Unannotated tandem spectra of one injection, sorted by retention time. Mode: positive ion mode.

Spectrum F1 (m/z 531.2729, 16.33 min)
86.080 : 7.6 / 104.092 : 97.6 / 105.091 : 35.0 / 119.079 : 29.5 / 133.135 : 3.8 / 167.955 : 3.7 / 183.980 : 100.0 / 185.027 : 47.5 / 186.070 : 33.9 / 347.334 : 2.4 / 348.283 : 3.5 / 454.318 : 2.1 / 470.276 : 24.0 / 513.423 : 33.7

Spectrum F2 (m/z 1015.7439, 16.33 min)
86.092 : 4.6 / 104.116 : 58.2 / 184.116 : 75.3 / 185.113 : 3.5 / 470.181 : 29.6 / 470.498 : 19.9 / 478.396 : 6.4 / 488.332 : 4.8 / 496.283 : 42.7 / 496.833 : 3.7 / 504.356 : 5.0 / 522.399 : 45.1 / 529.539 : 5.9 / 530.469 : 21.7 / 531.361 : 100.0 / 551.296 : 3.7 / 611.339 : 5.5 / 739.486 : 18.1

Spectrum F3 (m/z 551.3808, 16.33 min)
73.063 : 9.3 / 86.018 : 11.7 / 104.133 : 97.1 / 105.123 : 16.5 / 149.009 : 25.0 / 166.959 : 19.6 / 184.018 : 89.6 / 185.089 : 20.8 / 186.042 : 14.4 / 221.059 : 76.3 / 225.070 : 58.9 / 239.073 : 100.0 / 295.083 : 37.1 / 299.053 : 43.7 / 355.036 : 13.7 / 369.140 : 36.3 / 491.346 : 86.0 / 532.379 : 16.9

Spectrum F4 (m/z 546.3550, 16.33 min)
119.084 : 2.2 / 184.046 : 100.0 / 258.107 : 3.1 / 365.315 : 2.7 / 530.415 : 20.3

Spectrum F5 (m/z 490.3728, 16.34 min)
62.007 : 9.9 / 62.952 : 4.1 / 99.044 : 11.0 / 104.954 : 4.5 / 117.101 : 17.2 / 123.086 : 4.8 / 159.045 : 5.8 / 316.192 : 5.0 / 339.212 : 8.7 / 346.429 : 6.2 / 347.310 : 71.7 / 348.326 : 29.7 / 349.397 : 100.0 / 360.195 : 9.4 / 381.322 : 36.1 / 412.145 : 5.6 / 417.250 : 4.4 / 472.335 : 11.3

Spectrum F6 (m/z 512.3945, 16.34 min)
81.065 : 2.1 / 86.115 : 3.6 / 89.094 : 5.3 / 102.142 : 3.6 / 104.091 : 20.7 / 105.111 : 8.4 / 123.119 : 16.8 / 133.102 : 6.4 / 183.986 : 38.7 / 185.090 : 17.8 / 186.111 : 13.5 / 255.220 : 11.5 / 272.282 : 4.1 / 312.281 : 100.0 / 327.307 : 2.6 / 338.305 : 4.3 / 459.407 : 4.5 / 494.425 : 8.0

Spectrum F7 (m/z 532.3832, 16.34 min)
73.966 : 100.0 / 75.007 : 15.8 / 104.144 : 46.6 / 105.128 : 11.8 / 117.030 : 18.4 / 118.999 : 13.9 / 146.966 : 16.9 / 166.962 : 8.7 / 186.065 : 9.2 / 221.081 : 13.3 / 225.018 : 13.9 / 239.047 : 18.3 / 328.268 : 12.0 / 339.273 : 9.8 / 381.368 : 25.5 / 382.302 : 26.6 / 473.306 : 14.2 / 474.331 : 78.5

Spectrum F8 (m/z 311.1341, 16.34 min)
54.989 : 10.5 / 56.960 : 27.2 / 68.976 : 16.2 / 71.103 : 17.2 / 73.058 : 19.4 / 81.088 : 16.3 / 82.995 : 14.6 / 91.088 : 23.6 / 95.096 : 19.0 / 97.097 : 14.6 / 109.089 : 17.3 / 123.104 : 9.6 / 135.100 : 10.0 / 221.049 : 83.4 / 225.098 : 54.3 / 239.022 : 100.0 / 255.118 : 15.9 / 293.182 : 9.5

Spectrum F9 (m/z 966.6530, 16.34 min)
184.122 : 28.5 / 339.370 : 58.3 / 339.765 : 26.0 / 340.209 : 91.7 / 340.775 : 31.5 / 341.242 : 27.4 / 347.276 : 100.0 / 348.385 : 39.4 / 463.166 : 38.3 / 466.314 : 20.9 / 470.318 : 21.0 / 481.328 : 50.0 / 482.321 : 53.6 / 488.187 : 19.6 / 510.229 : 31.4 / 651.294 : 20.2 / 827.791 : 35.5 / 950.424 : 23.4

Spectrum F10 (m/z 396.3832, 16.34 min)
56.939 : 5.0 / 57.984 : 100.0 / 71.075 : 2.3 / 81.022 : 9.3 / 83.044 : 2.9 / 84.083 : 9.2 / 88.049 : 2.3 / 89.049 : 3.3 / 95.051 : 4.0 / 109.068 : 2.1 / 121.020 : 3.2 / 123.099 : 34.9 / 135.058 : 2.4 / 140.113 : 17.9 / 142.099 : 12.5 / 195.071 : 3.7 / 340.122 : 5.0 / 378.270 : 3.5

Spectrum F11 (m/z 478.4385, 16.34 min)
81.059 : 8.4 / 117.086 : 25.7 / 118.035 : 13.0 / 119.092 : 19.7 / 123.065 : 17.4 / 183.995 : 10.4 / 202.104 : 16.9 / 240.116 : 8.4 / 285.107 : 13.4 / 338.287 : 7.9 / 340.281 : 15.2 / 341.204 : 9.0 / 342.305 : 27.8 / 382.334 : 32.0 / 383.447 : 22.0 / 384.358 : 100.0 / 412.720 : 17.1 / 461.325 : 12.5

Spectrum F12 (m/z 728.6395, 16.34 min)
101.036 : 15.5 / 110.974 : 37.3 / 122.922 : 16.6 / 129.008 : 16.6 / 184.067 : 100.0 / 201.103 : 75.6 / 228.156 : 18.4 / 255.153 : 16.5 / 270.838 : 29.9 / 313.321 : 15.8 / 328.290 : 22.6 / 328.725 : 37.5 / 383.223 : 18.1 / 401.191 : 46.6 / 428.430 : 46.3 / 545.412 : 21.0 / 669.539 : 30.7 / 710.931 : 17.2

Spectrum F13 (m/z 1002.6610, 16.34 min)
104.066 : 100.0 / 111.103 : 23.8 / 146.976 : 34.6 / 328.233 : 17.6 / 341.115 : 18.9 / 459.249 : 58.6 / 464.315 : 18.9 / 470.375 : 18.3 / 482.081 : 20.4 / 485.278 : 23.4 / 487.371 : 23.9 / 502.205 : 22.1 / 518.250 : 66.4 / 545.197 : 30.4 / 743.047 : 32.5 / 804.503 : 23.6 / 916.639 : 15.9 / 945.549 : 18.2

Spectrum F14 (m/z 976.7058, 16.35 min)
86.017 : 19.0 / 104.006 : 100.0 / 183.956 : 14.4 / 201.242 : 15.8 / 274.201 : 14.3 / 346.352 : 19.6 / 347.303 : 48.8 / 348.175 : 13.5 / 459.185 : 86.4 / 479.298 : 14.6 / 479.674 : 16.3 / 480.360 : 16.0 / 496.309 : 56.1 / 497.272 : 52.0 / 518.117 : 50.8 / 518.474 : 100.0 / 523.283 : 27.8 / 928.941 : 17.7

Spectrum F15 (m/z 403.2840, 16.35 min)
57.033 : 8.3 / 73.046 : 3.0 / 99.029 : 8.0 / 100.045 : 2.9 / 149.016 : 3.6 / 171.115 : 100.0 / 185.109 : 2.4 / 221.087 : 3.7 / 221.995 : 6.0 / 225.062 : 8.4 / 226.033 : 12.1 / 227.066 : 3.3 / 239.077 : 5.5 / 240.032 : 6.8 / 296.079 : 7.7 / 300.034 : 4.4 / 311.243 : 2.5 / 314.006 : 2.2

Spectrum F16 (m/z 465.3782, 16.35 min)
56.943 : 3.6 / 84.940 : 3.9 / 89.035 : 100.0 / 123.102 : 4.1 / 132.984 : 59.5 / 150.971 : 3.2 / 171.152 : 3.9 / 177.052 : 13.8 / 195.101 : 6.7 / 283.142 : 22.6 / 345.383 : 4.2 / 360.964 : 3.5 / 362.052 : 6.6 / 385.388 : 4.0 / 405.343 : 29.1 / 429.367 : 6.6 / 431.926 : 3.9 / 447.362 : 7.2

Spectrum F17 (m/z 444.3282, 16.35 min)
56.995 : 6.2 / 71.020 : 10.9 / 121.091 : 5.4 / 139.081 : 14.6 / 185.117 : 27.0 / 202.241 : 2.8 / 203.025 : 100.0 / 315.219 : 2.9 / 444.329 : 3.3

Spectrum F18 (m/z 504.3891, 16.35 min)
86.087 : 62.6 / 87.122 : 34.4 / 121.075 : 26.4 / 123.097 : 18.2 / 125.031 : 25.6 / 148.995 : 15.4 / 159.030 : 100.0 / 160.008 : 53.5 / 162.976 : 20.5 / 184.176 : 18.5 / 255.065 : 14.2 / 368.262 : 86.0 / 417.267 : 12.2 / 445.312 : 23.8 / 446.284 : 75.2 / 462.321 : 12.1 / 469.468 : 22.6 / 487.372 : 17.2

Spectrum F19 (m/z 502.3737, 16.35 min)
86.021 : 9.1 / 87.028 : 6.0 / 89.104 : 19.3 / 104.134 : 45.8 / 105.108 : 10.8 / 121.006 : 8.5 / 133.002 : 16.6 / 299.054 : 7.9 / 309.205 : 5.5 / 340.392 : 7.5 / 397.404 : 4.7 / 406.488 : 7.0 / 442.167 : 21.3 / 443.236 : 16.3 / 444.299 : 100.0 / 459.128 : 5.2 / 460.285 : 92.4 / 485.395 : 11.4

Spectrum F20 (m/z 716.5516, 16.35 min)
87.011 : 11.3 / 90.087 : 24.9 / 91.093 : 12.8 / 123.153 : 10.5 / 133.133 : 100.0 / 134.017 : 29.2 / 135.038 : 10.2 / 177.046 : 32.6 / 178.084 : 9.8 / 184.076 : 88.4 / 202.015 : 17.1 / 313.096 : 5.7 / 485.433 : 6.4 / 504.291 : 14.2 / 505.499 : 7.7 / 535.404 : 6.6 / 618.375 : 7.5 / 659.359 : 6.0

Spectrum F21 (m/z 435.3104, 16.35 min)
56.983 : 36.0 / 69.058 : 46.8 / 71.044 : 67.7 / 83.081 : 26.4 / 85.093 : 32.0 / 89.070 : 12.0 / 97.025 : 8.9 / 119.056 : 17.5 / 121.091 : 16.8 / 123.154 : 27.4 / 125.071 : 16.6 / 133.034 : 9.5 / 135.017 : 10.7 / 149.034 : 100.0 / 202.138 : 11.3 / 266.279 : 10.1 / 379.178 : 22.0 / 417.304 : 26.9

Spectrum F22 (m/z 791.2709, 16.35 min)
104.129 : 9.6 / 105.061 : 8.7 / 121.107 : 18.2 / 168.033 : 30.3 / 170.094 : 8.3 / 184.224 : 16.9 / 194.027 : 16.3 / 195.190 : 20.5 / 196.145 : 15.1 / 201.018 : 13.7 / 212.125 : 9.6 / 214.170 : 18.9 / 252.237 : 100.0 / 260.138 : 9.5 / 278.280 : 31.7 / 295.110 : 15.3 / 296.305 : 26.8 / 518.189 : 11.6

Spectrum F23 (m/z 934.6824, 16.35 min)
125.068 : 38.5 / 183.851 : 38.5 / 201.115 : 37.6 / 217.032 : 66.2 / 328.191 : 36.5 / 339.085 : 71.1 / 346.267 : 36.2 / 359.174 : 40.3 / 372.180 : 37.5 / 401.315 : 51.0 / 459.365 : 42.4 / 470.236 : 58.2 / 492.193 : 100.0 / 502.344 : 36.9 / 580.283 : 43.2 / 696.139 : 55.6 / 878.510 : 45.9 / 920.824 : 37.4

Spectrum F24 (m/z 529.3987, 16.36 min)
104.030 : 4.9 / 184.001 : 100.0 / 258.174 : 14.7 / 452.417 : 7.4 / 511.551 : 83.2

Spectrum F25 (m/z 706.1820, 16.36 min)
83.025 : 4.9 / 84.089 : 2.8 / 98.096 : 4.5 / 100.137 : 2.9 / 112.130 : 13.0 / 121.157 : 2.2 / 126.107 : 21.0 / 140.091 : 8.7 / 149.111 : 4.1 / 154.188 : 4.0 / 164.182 : 2.4 / 165.160 : 8.7 / 175.103 : 2.1 / 182.183 : 100.0 / 184.115 : 33.8 / 192.084 : 5.3 / 210.188 : 30.1 / 228.149 : 82.8

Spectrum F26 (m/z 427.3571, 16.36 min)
57.064 : 9.3 / 69.064 : 4.3 / 71.087 : 14.6 / 83.058 : 2.2 / 97.089 : 4.2 / 111.150 : 2.8 / 121.130 : 12.9 / 149.081 : 3.9 / 157.097 : 2.9 / 165.131 : 15.4 / 167.072 : 2.4 / 185.140 : 31.1 / 203.097 : 100.0 / 203.796 : 2.3 / 205.138 : 3.3

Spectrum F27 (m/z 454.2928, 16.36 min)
56.958 : 4.0 / 61.963 : 4.7 / 68.985 : 2.8 / 83.104 : 3.1 / 85.060 : 3.8 / 87.122 : 3.7 / 89.081 : 2.9 / 95.052 : 4.5 / 123.020 : 3.2 / 149.020 : 2.8 / 165.073 : 5.2 / 166.082 : 2.9 / 282.193 : 4.8 / 289.175 : 11.4 / 290.114 : 28.8 / 313.245 : 100.0 / 436.188 : 5.5 / 454.299 : 51.8

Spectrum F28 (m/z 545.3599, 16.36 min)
86.057 : 6.7 / 104.107 : 65.5 / 105.075 : 16.3 / 121.047 : 15.3 / 147.038 : 7.6 / 165.055 : 8.5 / 184.157 : 13.1 / 185.075 : 3.3 / 209.116 : 10.0 / 247.196 : 2.4 / 307.106 : 44.6 / 340.337 : 4.0 / 433.259 : 4.5 / 485.276 : 14.7 / 486.315 : 100.0

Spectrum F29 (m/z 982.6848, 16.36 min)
81.060 : 6.6 / 104.115 : 43.2 / 122.903 : 7.4 / 146.943 : 6.5 / 184.064 : 51.1 / 201.076 : 19.9 / 216.085 : 8.1 / 224.844 : 9.1 / 228.245 : 15.4 / 285.192 : 7.0 / 470.183 : 14.3 / 478.278 : 14.4 / 485.152 : 7.8 / 496.349 : 100.0 / 502.577 : 9.9 / 659.419 : 9.3 / 703.129 : 6.6 / 965.091 : 6.7

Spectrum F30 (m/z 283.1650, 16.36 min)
55.000 : 15.5 / 56.926 : 20.3 / 66.973 : 4.9 / 68.995 : 10.7 / 71.063 : 9.9 / 83.064 : 11.6 / 85.004 : 8.0 / 89.079 : 8.5 / 97.091 : 11.0 / 109.116 : 7.2 / 111.137 : 7.2 / 121.060 : 10.3 / 133.129 : 3.9 / 135.075 : 5.0 / 142.121 : 100.0 / 147.040 : 4.3 / 149.080 : 4.2 / 177.029 : 4.3

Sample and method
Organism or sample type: Homo sapiens
MS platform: Orbitrap Eclipse
Preparation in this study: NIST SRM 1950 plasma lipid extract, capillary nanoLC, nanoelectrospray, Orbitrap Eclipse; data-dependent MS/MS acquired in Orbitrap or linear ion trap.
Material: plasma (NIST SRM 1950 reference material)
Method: MS/MS in quadrupole linear ion trap
Dataset: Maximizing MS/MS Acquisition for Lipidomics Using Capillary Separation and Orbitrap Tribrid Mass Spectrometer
